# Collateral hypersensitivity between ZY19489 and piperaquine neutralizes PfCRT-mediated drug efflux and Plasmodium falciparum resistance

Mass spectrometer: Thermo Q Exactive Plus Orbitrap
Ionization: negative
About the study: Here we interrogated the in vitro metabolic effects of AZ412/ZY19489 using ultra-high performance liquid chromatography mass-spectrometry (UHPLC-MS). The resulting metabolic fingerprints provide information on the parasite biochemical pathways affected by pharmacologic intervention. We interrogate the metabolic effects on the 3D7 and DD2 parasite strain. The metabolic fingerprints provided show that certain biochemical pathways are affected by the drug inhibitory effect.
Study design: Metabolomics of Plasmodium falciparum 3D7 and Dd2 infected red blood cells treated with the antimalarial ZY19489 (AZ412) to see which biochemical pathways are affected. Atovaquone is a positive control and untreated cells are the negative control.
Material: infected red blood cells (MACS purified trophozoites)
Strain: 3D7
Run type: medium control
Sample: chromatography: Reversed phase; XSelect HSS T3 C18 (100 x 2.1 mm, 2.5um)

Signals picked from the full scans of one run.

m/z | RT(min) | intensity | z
317.159 | 16.91 | 3.7e5 | 1
425.268 | 16.91 | 5.5e4 | 1
294.133 | 16.92 | 1.3e5 | 1
326.199 | 17.00 | 1.7e5 | 1
302.198 | 17.01 | 1.5e5 | 1
254.141 | 17.06 | 1.7e5 | 1
258.136 | 17.07 | 8.5e4 | 1
268.120 | 17.07 | 7.3e4 | 1
294.113 | 17.08 | 9.7e4 | 1
389.296 | 17.12 | 5.5e4 | 1
413.340 | 17.13 | 8.1e4 | 1
392.265 | 17.16 | 1.5e5 | 1
401.340 | 17.16 | 7.8e4 | 1
391.269 | 17.16 | 7.5e4 | 1
345.277 | 17.18 | 8.7e4 | 1
405.284 | 17.19 | 6.2e5 | -
404.288 | 17.19 | 8.0e4 | -
285.256 | 17.19 | 7.3e4 | -
268.193 | 17.19 | 5.6e4 | 1
382.259 | 17.20 | 5.7e4 | 1
355.262 | 17.23 | 2.5e5 | 1
303.193 | 17.26 | 9.5e4 | 1
333.151 | 17.26 | 6.7e4 | -
529.424 | 17.27 | 7.7e4 | 1
317.246 | 17.28 | 3.0e5 | 1
250.182 | 17.29 | 6.6e4 | 1
252.198 | 17.29 | 5.5e4 | 1
274.167 | 17.30 | 5.4e5 | 1
264.138 | 17.30 | 4.7e5 | 1
342.230 | 17.30 | 1.6e5 | 1
334.148 | 17.30 | 7.0e4 | -
310.240 | 17.32 | 1.9e5 | 1
499.414 | 17.34 | 8.2e4 | 1
429.371 | 17.35 | 1.1e5 | 1
261.135 | 17.35 | 9.2e4 | 1
332.263 | 17.37 | 2.7e5 | 1
324.256 | 17.37 | 8.5e4 | 1
331.266 | 17.37 | 6.3e4 | -
376.270 | 17.38 | 1.5e5 | 1
375.273 | 17.38 | 7.8e4 | 1
256.120 | 17.39 | 6.5e4 | 1
284.224 | 17.40 | 4.6e5 | 1
341.320 | 17.40 | 5.9e4 | -
372.904 | 17.41 | 6.2e4 | -
351.267 | 17.44 | 9.8e4 | 1
483.419 | 17.47 | 5.5e4 | 1
258.172 | 17.48 | 1.7e5 | -
334.186 | 17.50 | 1.1e5 | 1
353.282 | 17.52 | 4.9e5 | 1
342.318 | 17.52 | 1.9e5 | -
258.135 | 17.53 | 3.0e5 | 1
375.279 | 17.53 | 2.3e5 | 1
397.309 | 17.53 | 2.1e5 | 1
271.240 | 17.53 | 1.0e5 | 1
331.262 | 17.53 | 9.0e4 | -
364.160 | 17.53 | 6.1e4 | -
717.669 | 17.54 | 6.6e4 | 1
902.884 | 17.54 | 6.0e4 | -
385.308 | 17.55 | 1.7e5 | 1
339.303 | 17.56 | 1.3e5 | 1
590.237 | 17.57 | 1.7e5 | 1
262.039 | 17.58 | 4.3e5 | -
435.053 | 17.58 | 2.6e5 | 1
306.046 | 17.58 | 1.4e5 | -
421.038 | 17.58 | 6.2e4 | -
836.260 | 17.59 | 5.1e5 | 1
908.317 | 17.59 | 4.6e5 | 1
780.197 | 17.59 | 3.2e5 | 1
277.018 | 17.59 | 2.8e5 | 1
518.179 | 17.59 | 2.8e5 | 1
892.322 | 17.59 | 2.3e5 | 1
359.256 | 17.59 | 2.3e5 | -
729.089 | 17.59 | 2.1e5 | 1
375.032 | 17.59 | 1.5e5 | 1
550.996 | 17.59 | 1.4e5 | 1
305.050 | 17.59 | 1.1e5 | -
307.042 | 17.59 | 8.1e4 | -
379.298 | 17.59 | 7.9e4 | 1
288.146 | 17.59 | 7.1e4 | -
264.035 | 17.59 | 6.1e4 | -
255.172 | 17.59 | 6.1e4 | -
354.041 | 17.59 | 5.6e4 | -
354.047 | 17.60 | 1.2e5 | -
289.128 | 17.60 | 8.6e4 | -
332.209 | 17.60 | 8.4e4 | 1
278.177 | 17.62 | 4.0e5 | 1
293.140 | 17.63 | 1.0e5 | 1
270.136 | 17.63 | 9.8e4 | -
588.169 | 17.63 | 5.8e4 | 1
338.199 | 17.64 | 1.6e5 | 1
334.150 | 17.64 | 6.9e4 | -
441.299 | 17.66 | 1.1e5 | 1
346.148 | 17.66 | 6.6e4 | -
425.304 | 17.66 | 5.6e4 | 1
317.159 | 17.67 | 6.0e5 | 1
250.182 | 17.67 | 2.8e5 | 1
425.268 | 17.67 | 2.3e5 | 1
294.133 | 17.67 | 1.8e5 | 1
439.283 | 17.67 | 1.5e5 | 1
410.077 | 17.67 | 8.3e4 | 1
316.162 | 17.67 | 7.3e4 | -
390.154 | 17.67 | 5.6e4 | -
422.304 | 17.70 | 1.0e5 | 1
457.403 | 17.70 | 6.6e4 | 1
428.315 | 17.72 | 8.1e4 | 1
342.194 | 17.73 | 5.8e4 | 1
296.188 | 17.74 | 4.8e5 | 1
266.214 | 17.74 | 9.5e4 | 1
332.165 | 17.74 | 8.1e4 | -
332.263 | 17.75 | 3.6e5 | 1
356.209 | 17.75 | 2.2e5 | 1
376.270 | 17.75 | 9.9e4 | -
331.266 | 17.75 | 8.5e4 | -
260.188 | 17.75 | 8.2e4 | -
366.233 | 17.75 | 6.8e4 | 1
260.151 | 17.76 | 2.7e5 | 1
328.251 | 17.76 | 1.5e5 | 1
352.248 | 17.76 | 5.6e4 | 1
261.135 | 17.79 | 3.3e5 | 1
282.245 | 17.79 | 2.0e5 | 1
282.136 | 17.79 | 9.5e4 | 1
262.039 | 17.80 | 4.0e5 | -
368.151 | 17.80 | 8.8e4 | -
367.155 | 17.80 | 6.5e4 | -
270.136 | 17.81 | 1.2e5 | 1
358.908 | 17.81 | 6.9e4 | -
509.288 | 17.81 | 5.9e4 | -
338.271 | 17.82 | 1.4e5 | 1
441.335 | 17.83 | 3.6e5 | 1
288.163 | 17.83 | 3.0e5 | -
385.272 | 17.83 | 1.8e5 | 1
523.340 | 17.83 | 1.1e5 | 1
370.077 | 17.83 | 7.9e4 | 1
401.178 | 17.83 | 7.6e4 | -
309.089 | 17.83 | 6.0e4 | -
511.340 | 17.83 | 5.6e4 | -
455.314 | 17.84 | 5.4e5 | 1
322.134 | 17.84 | 4.9e5 | 1
330.178 | 17.84 | 4.0e5 | -
350.922 | 17.84 | 4.0e5 | -
278.117 | 17.84 | 3.8e5 | 1
359.166 | 17.84 | 3.7e5 | 1
424.092 | 17.84 | 3.7e5 | 1
610.320 | 17.84 | 2.9e5 | -
439.283 | 17.84 | 2.8e5 | 1
346.186 | 17.84 | 2.7e5 | 1
404.170 | 17.84 | 2.5e5 | 1
403.173 | 17.84 | 2.4e5 | 1
473.325 | 17.84 | 1.6e5 | 1
439.320 | 17.84 | 1.6e5 | 1
386.256 | 17.84 | 1.5e5 | 1
345.190 | 17.84 | 1.3e5 | -
366.141 | 17.84 | 1.3e5 | -
459.309 | 17.84 | 1.3e5 | 1
324.123 | 17.84 | 1.3e5 | -
284.104 | 17.84 | 1.1e5 | 1
400.235 | 17.84 | 1.1e5 | 1
566.313 | 17.84 | 9.8e4 | -
290.159 | 17.84 | 9.6e4 | -
372.904 | 17.84 | 9.3e4 | -
467.314 | 17.84 | 7.2e4 | -
413.310 | 17.84 | 7.1e4 | -
287.167 | 17.84 | 6.9e4 | -
374.178 | 17.84 | 6.9e4 | -
483.309 | 17.84 | 6.3e4 | 1
289.214 | 17.84 | 6.2e4 | -
416.190 | 17.84 | 6.0e4 | -
456.345 | 17.84 | 5.8e4 | 1
276.054 | 17.84 | 5.8e4 | -
399.251 | 17.84 | 5.6e4 | -
436.320 | 17.85 | 5.3e5 | 1
360.163 | 17.85 | 5.1e5 | 1
262.122 | 17.85 | 3.3e5 | 1
611.316 | 17.85 | 2.6e5 | 1
525.356 | 17.85 | 2.1e5 | 1
413.303 | 17.85 | 1.7e5 | -
567.308 | 17.85 | 1.2e5 | 1
527.408 | 17.85 | 1.0e5 | 1
609.324 | 17.85 | 1.0e5 | -
358.170 | 17.85 | 9.4e4 | -
402.176 | 17.85 | 7.6e4 | -
454.329 | 17.85 | 7.0e4 | 1
466.330 | 17.85 | 6.7e4 | 1
452.315 | 17.85 | 6.2e4 | -
257.151 | 17.85 | 6.0e4 | -
373.182 | 17.85 | 5.9e4 | -
494.325 | 17.85 | 5.8e4 | -
256.120 | 17.86 | 8.7e4 | -
262.039 | 17.87 | 3.6e5 | -
453.315 | 17.87 | 6.7e4 | -
415.194 | 17.87 | 5.7e4 | -
471.345 | 17.88 | 1.1e5 | 1
522.356 | 17.88 | 7.4e4 | 1
471.309 | 17.89 | 1.9e5 | 1
566.456 | 17.89 | 1.1e5 | 1
334.175 | 17.89 | 8.7e4 | -
457.330 | 17.90 | 1.1e5 | 1
406.281 | 17.92 | 3.0e5 | 1
405.284 | 17.92 | 1.4e5 | 1
296.261 | 17.92 | 1.2e5 | 1
